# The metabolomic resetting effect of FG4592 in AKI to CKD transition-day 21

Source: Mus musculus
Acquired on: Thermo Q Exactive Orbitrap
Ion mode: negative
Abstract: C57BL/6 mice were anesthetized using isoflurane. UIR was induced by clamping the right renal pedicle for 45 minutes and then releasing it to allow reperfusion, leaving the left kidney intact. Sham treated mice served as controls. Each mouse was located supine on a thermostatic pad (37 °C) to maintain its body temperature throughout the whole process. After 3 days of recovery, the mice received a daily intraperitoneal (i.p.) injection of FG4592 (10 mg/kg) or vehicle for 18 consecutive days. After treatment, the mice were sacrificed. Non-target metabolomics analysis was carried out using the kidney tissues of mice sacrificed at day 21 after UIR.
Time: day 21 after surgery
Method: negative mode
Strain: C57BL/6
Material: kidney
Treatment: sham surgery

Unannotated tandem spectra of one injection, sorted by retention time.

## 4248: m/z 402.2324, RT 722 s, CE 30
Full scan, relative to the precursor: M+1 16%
402.233: 1000
269.035: 89
124.006: 88
270.036: 37
271.032: 19
79.956: 12
127.075: 8
106.979: 7
158.903: 6
190.135: 6

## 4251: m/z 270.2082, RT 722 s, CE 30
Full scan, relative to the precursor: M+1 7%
88.039: 1000
161.895: 169
98.954: 112

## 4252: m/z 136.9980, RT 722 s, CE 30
93.033: 1000
109.003: 630
93.044: 335
99.924: 147
94.028: 81
65.997: 71

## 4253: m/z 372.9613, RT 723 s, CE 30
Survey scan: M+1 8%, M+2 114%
301.009: 1000
96.959: 593
336.985: 586
265.031: 239
358.069: 96
114.925: 73
229.055: 63
337.183: 61
216.006: 53
91.092: 51

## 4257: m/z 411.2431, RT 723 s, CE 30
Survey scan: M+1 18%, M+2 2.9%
411.243: 1000
94.979: 48
80.963: 19
61.987: 18
96.959: 15
336.966: 8
95.974: 5

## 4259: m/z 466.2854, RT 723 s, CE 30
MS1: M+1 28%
466.286: 1000
381.233: 440
61.987: 316
382.236: 60
381.280: 22
96.958: 15
295.807: 14
108.921: 13
197.925: 13
205.889: 13

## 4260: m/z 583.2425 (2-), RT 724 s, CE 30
113.023: 1000
574.237: 951
495.226: 873
574.739: 653
85.028: 544
947.436: 491
495.725: 480
767.372: 479
101.023: 404
829.406: 368

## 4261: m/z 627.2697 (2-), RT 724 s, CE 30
1181.510: 1000
1182.513: 532
581.246: 218
1183.513: 155
113.023: 93
581.747: 92
1137.503: 72
961.448: 54
131.285: 48
781.383: 43

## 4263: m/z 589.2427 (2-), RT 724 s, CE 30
113.023: 1000
941.422: 691
303.234: 542
85.028: 523
92.674: 412
580.738: 294
116.927: 253
580.232: 249
581.243: 243
1053.425: 216

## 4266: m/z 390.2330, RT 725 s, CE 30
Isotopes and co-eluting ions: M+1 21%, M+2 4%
390.233: 1000
262.112: 14
124.006: 12
79.956: 10
106.979: 6

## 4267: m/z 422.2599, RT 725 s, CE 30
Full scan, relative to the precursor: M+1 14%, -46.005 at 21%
422.260: 1000
61.987: 642
124.006: 246
166.017: 127
94.979: 9
131.857: 7
359.989: 7
79.955: 7
94.103: 7
104.093: 7

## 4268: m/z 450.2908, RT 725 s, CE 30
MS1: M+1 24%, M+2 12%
450.291: 1000
50.034: 43
381.233: 28
382.236: 11
50.031: 10
61.987: 5

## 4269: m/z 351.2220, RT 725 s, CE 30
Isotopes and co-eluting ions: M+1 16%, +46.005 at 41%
351.222: 1000
191.069: 52
61.987: 52
94.979: 38
79.956: 16
96.958: 7
155.928: 7
75.047: 6

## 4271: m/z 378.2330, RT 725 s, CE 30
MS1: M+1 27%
378.233: 1000
340.980: 7
235.137: 7
96.959: 7
81.989: 7
284.788: 7

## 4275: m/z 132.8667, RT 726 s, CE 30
115.919: 1000
132.867: 528
115.003: 97
116.919: 64
90.008: 55
107.035: 51
72.992: 47
71.012: 45
99.924: 40
97.930: 19

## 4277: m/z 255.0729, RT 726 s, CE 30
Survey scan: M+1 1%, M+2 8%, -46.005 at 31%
219.846: 1000
101.041: 69
199.981: 57
119.049: 57
181.071: 56
198.224: 49
57.941: 45

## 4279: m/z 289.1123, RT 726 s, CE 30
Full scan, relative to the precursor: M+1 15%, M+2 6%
289.113: 1000
96.959: 465
65.997: 41
154.946: 16
243.063: 8
155.946: 8
156.943: 6

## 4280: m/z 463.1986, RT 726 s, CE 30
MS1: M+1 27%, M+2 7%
61.987: 1000
402.235: 135
124.006: 46
403.238: 33
213.872: 29
404.251: 28
164.206: 28
396.254: 27
149.159: 26
325.111: 25

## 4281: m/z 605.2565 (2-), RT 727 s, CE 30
1165.514: 1000
1166.516: 684
596.252: 505
113.023: 450
596.752: 353
811.397: 317
991.454: 203
85.028: 175
1167.509: 167
597.253: 150

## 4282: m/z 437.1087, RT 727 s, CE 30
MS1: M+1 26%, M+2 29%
61.987: 1000
269.034: 585
80.963: 186
149.871: 129
78.957: 127
196.038: 126

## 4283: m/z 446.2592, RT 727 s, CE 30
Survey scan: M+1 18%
446.259: 1000
269.035: 354
124.006: 43
304.123: 26
82.952: 11
318.140: 11
287.044: 11
269.005: 9
265.732: 9
79.956: 9

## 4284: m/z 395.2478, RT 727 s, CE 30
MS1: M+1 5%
395.249: 1000
94.979: 48
61.987: 28
124.006: 14
79.956: 7

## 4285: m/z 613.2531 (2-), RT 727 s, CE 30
581.245: 1000
113.023: 755
581.747: 679
781.385: 498
961.446: 451
471.216: 430
1181.510: 392
943.439: 364
85.028: 280
1182.517: 253

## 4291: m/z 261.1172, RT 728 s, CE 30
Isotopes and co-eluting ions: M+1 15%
96.959: 1000
261.117: 251

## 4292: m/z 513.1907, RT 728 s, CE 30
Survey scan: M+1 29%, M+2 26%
61.987: 1000
82.111: 502
488.803: 494

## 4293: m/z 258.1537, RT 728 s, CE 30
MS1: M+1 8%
228.863: 1000
96.958: 901
92.861: 899
89.952: 855
96.910: 838

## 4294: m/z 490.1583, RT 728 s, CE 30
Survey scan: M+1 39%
116.927: 1000
164.895: 506
388.218: 388
115.919: 332
372.224: 149
430.264: 118
149.986: 57
124.006: 52
410.261: 50
490.160: 50

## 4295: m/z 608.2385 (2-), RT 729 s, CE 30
1181.509: 1000
1182.515: 514
1183.510: 132
131.285: 38
96.959: 37
131.277: 28
92.675: 25
92.670: 21
249.120: 20
148.932: 20

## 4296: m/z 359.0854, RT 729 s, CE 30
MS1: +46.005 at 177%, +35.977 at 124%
226.987: 1000
269.034: 835
344.054: 167
208.976: 144
270.035: 98
251.025: 98
210.955: 60
227.987: 56
329.031: 54
226.965: 53

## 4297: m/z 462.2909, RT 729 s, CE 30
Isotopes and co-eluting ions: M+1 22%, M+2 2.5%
462.291: 1000
51.367: 49
124.006: 5
